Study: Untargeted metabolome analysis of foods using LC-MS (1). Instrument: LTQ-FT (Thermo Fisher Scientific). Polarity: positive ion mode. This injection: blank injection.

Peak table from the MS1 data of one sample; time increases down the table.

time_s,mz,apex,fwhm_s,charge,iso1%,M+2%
1353,424.946,2.8e3,35,-,-,-
1355,789.169,3.8e3,21,-,-,-
1355,552.421,3.1e3,12,-,-,-
1359,690.501,2.5e3,12,-,-,-
1361,690.550,5.2e3,10,-,-,-
1361,789.197,3.8e3,16,-,-,-
1361,552.443,3.5e3,15,-,-,-
1367,613.817,5.5e3,14,-,-,-
1367,690.536,5.0e3,12,-,-,-
1367,789.180,3.6e3,16,-,-,-
1367,552.433,3.1e3,8,-,-,-
1371,552.412,3.1e3,25,-,-,-
1371,394.587,2.5e3,25,-,-,-
1379,613.788,4.4e3,31,-,-,-
1379,552.408,2.5e3,25,-,-,-
1384,789.144,3.6e3,29,-,-,-
1386,613.779,4.6e3,12,-,-,-
1386,690.500,4.3e3,8,-,-,-
1386,394.576,2.9e3,6,-,-,-
1386,424.926,2.7e3,9,-,-,-
1390,789.160,3.8e3,25,-,-,-
1400,394.589,2.7e3,54,-,-,-
1403,690.539,4.6e3,14,-,-,-
1403,613.815,4.2e3,14,-,-,-
1403,789.179,3.6e3,58,-,-,-
1403,552.438,2.9e3,27,-,-,-
1407,613.832,4.7e3,10,-,-,-
1407,1381.064,2.6e3,16,-,-,-
1409,613.822,2.6e3,12,-,-,-
1415,249.206,2.8e3,103,-,-,-
1417,613.805,4.1e3,31,-,-,-
1421,690.529,4.2e3,21,-,-,-
1421,325.210,2.6e3,29,-,-,-
1423,690.521,5.2e3,46,-,-,-
1423,613.796,4.7e3,21,-,-,-
1423,789.158,3.7e3,20,-,-,-
1423,552.421,3.2e3,48,-,-,-
1423,424.943,2.7e3,16,-,-,-
1423,1380.984,2.6e3,14,-,-,-
1435,424.952,3.0e3,14,-,-,-
